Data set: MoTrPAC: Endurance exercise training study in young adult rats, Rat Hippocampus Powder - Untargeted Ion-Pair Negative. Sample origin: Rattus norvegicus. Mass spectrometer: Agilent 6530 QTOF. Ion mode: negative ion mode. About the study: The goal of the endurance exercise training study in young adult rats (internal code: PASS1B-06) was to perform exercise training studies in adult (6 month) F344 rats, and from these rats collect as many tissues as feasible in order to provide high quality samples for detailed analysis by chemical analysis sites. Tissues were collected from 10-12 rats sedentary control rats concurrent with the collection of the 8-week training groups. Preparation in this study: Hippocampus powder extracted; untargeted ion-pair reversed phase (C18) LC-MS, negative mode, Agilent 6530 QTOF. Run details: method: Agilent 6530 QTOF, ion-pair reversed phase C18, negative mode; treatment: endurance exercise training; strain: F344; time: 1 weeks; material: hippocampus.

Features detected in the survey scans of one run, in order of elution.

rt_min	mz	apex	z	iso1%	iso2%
13.94	840.059	1.7e3	-	-	-
13.94	677.024	1.5e3	-	-	-
13.94	745.024	1.5e3	-	-	-
13.94	1151.050	1.1e3	-	-	-
13.94	730.047	1.1e3	-	-	-
13.94	402.297	1.0e3	-	-	-
13.96	362.254	3.6e3	-	-	-
13.96	1187.056	1.6e3	-	-	-
13.96	546.268	1.3e3	-	-	-
13.96	1107.056	1.2e3	-	-	-
13.96	864.065	1.2e3	-	-	-
13.96	554.006	1.0e3	-	-	-
13.97	473.218	4.7e3	-	-	-
13.97	411.250	3.9e3	-	-	-
13.97	391.288	2.1e3	-	-	-
13.97	1143.062	1.6e3	-	-	-
13.97	711.015	1.4e3	-	-	-
13.97	866.066	1.4e3	-	-	-
13.97	852.050	1.3e3	-	-	-
13.97	724.038	1.2e3	-	-	-
13.97	853.044	1.2e3	-	-	-
13.97	1027.042	1.2e3	-	-	-
13.97	1089.046	1.1e3	-	-	-
13.97	813.044	1.1e3	-	-	-
13.99	1051.052	1.5e3	-	-	-
13.99	757.030	1.5e3	-	-	-
13.99	1171.061	1.5e3	-	-	-
13.99	900.063	1.4e3	-	-	-
13.99	1097.047	1.3e3	-	-	-
13.99	1103.046	1.3e3	-	-	-
13.99	1061.053	1.3e3	-	-	-
13.99	732.021	1.2e3	-	-	-
13.99	1190.077	1.2e3	-	-	-
13.99	390.000	1.2e3	-	-	-
13.99	989.038	1.1e3	-	-	-
13.99	993.052	1.1e3	-	-	-
14.01	467.286	2.3e3	-	-	-
14.01	1181.059	1.9e3	-	-	-
14.01	1133.059	1.5e3	-	-	-
14.01	1157.060	1.5e3	-	-	-
14.01	729.036	1.5e3	-	-	-
14.01	922.065	1.3e3	-	-	-
14.01	1055.049	1.2e3	1	77	109
14.01	1021.046	1.1e3	-	-	-
14.01	1005.045	1.0e3	-	-	-
14.01	854.044	1.0e3	-	-	-
14.02	572.309	1.7e3	-	-	-
14.02	1197.057	1.4e3	-	-	-
14.02	468.284	1.4e3	-	-	-
14.02	1111.052	1.4e3	-	-	-
14.02	1141.047	1.3e3	-	-	-
14.02	1045.043	1.3e3	-	-	-
14.02	1071.045	1.2e3	-	-	-
14.02	1068.063	1.2e3	-	-	-
14.02	973.048	1.2e3	-	-	-
14.02	1132.062	1.1e3	-	-	-
14.04	1040.039	3.1e3	-	-	-
14.04	544.278	1.2e3	-	-	-
14.04	1087.050	1.2e3	-	-	-
14.04	1114.057	1.1e3	-	-	-
14.06	1093.053	1.8e3	-	-	-
14.06	1083.039	1.4e3	-	-	-
14.06	975.016	1.3e3	-	-	-
14.06	1073.044	1.2e3	-	-	-
14.06	979.043	1.1e3	-	-	-
14.06	1037.040	1.0e3	-	-	-
14.07	1169.051	1.9e3	-	-	-
14.07	1165.037	1.7e3	-	-	-
14.07	1103.035	1.5e3	-	-	-
14.07	1090.052	1.0e3	-	-	-
14.09	996.725	3.7e3	-	-	-
14.09	656.816	2.9e3	-	-	-
14.09	571.852	2.9e3	-	-	-
14.09	1115.027	1.9e3	-	-	-
14.09	1075.038	1.7e3	-	-	-
14.09	1089.022	1.6e3	-	-	-
14.09	1027.024	1.6e3	-	-	-
14.09	1119.044	1.6e3	1	82	-
14.09	1033.025	1.5e3	-	-	-
14.09	1042.058	1.3e3	-	-	-
14.09	1009.030	1.1e3	1	81	-
14.11	1041.023	2.5e3	-	-	-
14.11	1195.043	2.2e3	-	-	-
14.11	953.021	2.0e3	-	-	-
14.11	1161.044	1.8e3	-	-	-
14.11	1011.015	1.7e3	-	-	-
14.11	1039.009	1.6e3	-	-	-
14.11	1145.038	1.6e3	-	-	-
14.11	1071.034	1.5e3	-	-	-
14.11	961.021	1.3e3	-	-	-
14.11	469.273	1.3e3	-	-	-
14.11	1082.053	1.2e3	-	-	-
14.11	1150.058	1.2e3	-	-	-
14.11	998.551	1.2e3	-	-	-
14.11	1086.604	1.1e3	-	-	-
14.11	1044.054	1.1e3	-	-	-
14.12	1185.041	2.0e3	-	-	-
14.12	1137.033	1.7e3	-	-	-
14.12	1053.026	1.7e3	-	-	-
14.12	1057.025	1.6e3	-	-	-
14.12	485.267	1.6e3	-	-	-
14.12	1069.031	1.5e3	-	-	-
14.12	1142.055	1.5e3	-	-	-
14.12	999.010	1.4e3	-	-	-
14.12	954.530	1.3e3	-	-	-
14.12	1078.046	1.2e3	-	-	-
14.12	971.020	1.1e3	-	-	-
14.12	1098.047	1.1e3	-	-	-
14.14	389.306	2.4e3	-	-	-
14.14	1167.031	2.1e3	-	-	-
14.14	1055.023	1.9e3	-	-	-
14.14	1105.042	1.8e3	1	68	88
14.14	1093.028	1.8e3	-	-	-
14.14	1095.038	1.8e3	-	-	-
14.14	1067.019	1.7e3	-	-	-
14.14	1139.034	1.7e3	-	-	-
14.14	1043.034	1.6e3	-	-	-
14.14	1158.059	1.6e3	-	-	-
14.14	387.019	1.5e3	-	-	-
14.14	1045.024	1.4e3	-	-	-
14.14	1155.042	1.4e3	-	-	-
14.14	407.263	1.4e3	-	-	-
14.14	966.013	1.3e3	-	-	-
14.14	546.257	1.3e3	-	-	-
14.14	1126.048	1.3e3	-	-	-
14.14	1015.029	1.2e3	-	-	-
14.14	1154.065	1.2e3	-	-	-
14.14	1031.042	1.2e3	-	-	-
14.14	993.030	1.1e3	-	-	-
14.14	916.038	1.1e3	-	-	-
14.16	911.745	3.6e3	-	-	-
14.16	1181.039	2.4e3	-	-	-
14.16	1169.025	2.1e3	-	-	-
14.16	1183.039	1.9e3	-	-	-
14.16	1131.027	1.8e3	-	-	-
14.16	1133.023	1.8e3	-	-	-
14.16	1073.022	1.5e3	-	-	-
14.16	964.043	1.2e3	-	-	-
14.16	965.033	1.1e3	-	-	-
14.16	925.024	1.0e3	-	-	-
14.17	1123.013	2.3e3	-	-	-
14.17	1119.017	2.0e3	-	-	-
14.17	1047.030	1.6e3	-	-	-
14.17	1015.019	1.5e3	-	-	-
14.17	991.012	1.4e3	-	-	-
14.17	1031.014	1.3e3	-	-	-
14.17	1010.011	1.2e3	-	-	-
14.17	956.991	1.0e3	-	-	-
14.19	362.245	5.3e3	1	28	-
14.19	741.790	3.3e3	-	-	-
14.19	1163.025	2.4e3	-	-	-
14.19	1175.029	2.2e3	-	-	-
14.19	472.250	2.2e3	-	-	-
14.19	1141.025	2.1e3	-	-	-
14.19	1111.019	2.0e3	-	-	-
14.19	1195.027	1.9e3	-	-	-
14.19	1145.026	1.8e3	-	-	-
14.19	1083.021	1.8e3	-	-	-
14.19	1059.021	1.7e3	-	-	-
14.19	1071.011	1.7e3	-	-	-
14.19	1140.052	1.5e3	-	-	-
14.19	868.039	1.4e3	-	-	-
14.19	976.039	1.4e3	-	-	-
14.21	426.227	2.9e3	-	-	-
14.21	1051.015	2.1e3	-	-	-
14.21	1192.051	2.1e3	-	-	-
14.21	1193.029	2.1e3	-	-	-
14.21	1189.033	2.0e3	-	-	-
14.21	1062.027	2.0e3	-	-	-
14.21	1172.038	1.9e3	-	-	-
14.21	1108.028	1.8e3	-	-	-
14.21	1079.021	1.8e3	-	-	-
14.21	1056.033	1.8e3	-	-	-
14.21	1137.014	1.7e3	-	-	-
14.21	1119.031	1.7e3	-	-	-
14.21	1069.020	1.5e3	-	-	-
14.21	1058.039	1.5e3	-	-	-
14.21	1049.016	1.5e3	-	-	-
14.21	573.298	1.4e3	-	-	-
14.21	968.028	1.2e3	-	-	-
14.21	927.008	1.1e3	-	-	-
14.22	1077.039	1.9e3	1	73	-
14.22	1087.027	1.9e3	-	-	-
14.22	1187.037	1.8e3	-	-	-
14.22	1090.036	1.8e3	-	-	-
14.22	1033.012	1.7e3	-	-	-
14.22	1042.031	1.6e3	-	-	-
14.22	1054.036	1.6e3	-	-	-
14.22	1086.042	1.5e3	-	-	-
14.22	1128.044	1.5e3	-	-	-
14.22	1084.053	1.2e3	-	-	-
14.22	940.003	1.2e3	1	89	-
14.24	467.277	3.7e3	-	-	-
14.24	739.381	2.3e3	-	-	-
14.24	1121.025	2.3e3	-	-	-
14.24	1183.020	2.2e3	-	-	-
14.24	1075.022	2.1e3	-	-	-
14.24	1184.040	2.0e3	-	-	-
14.24	1095.023	1.9e3	-	-	-
14.24	1074.033	1.8e3	-	-	-
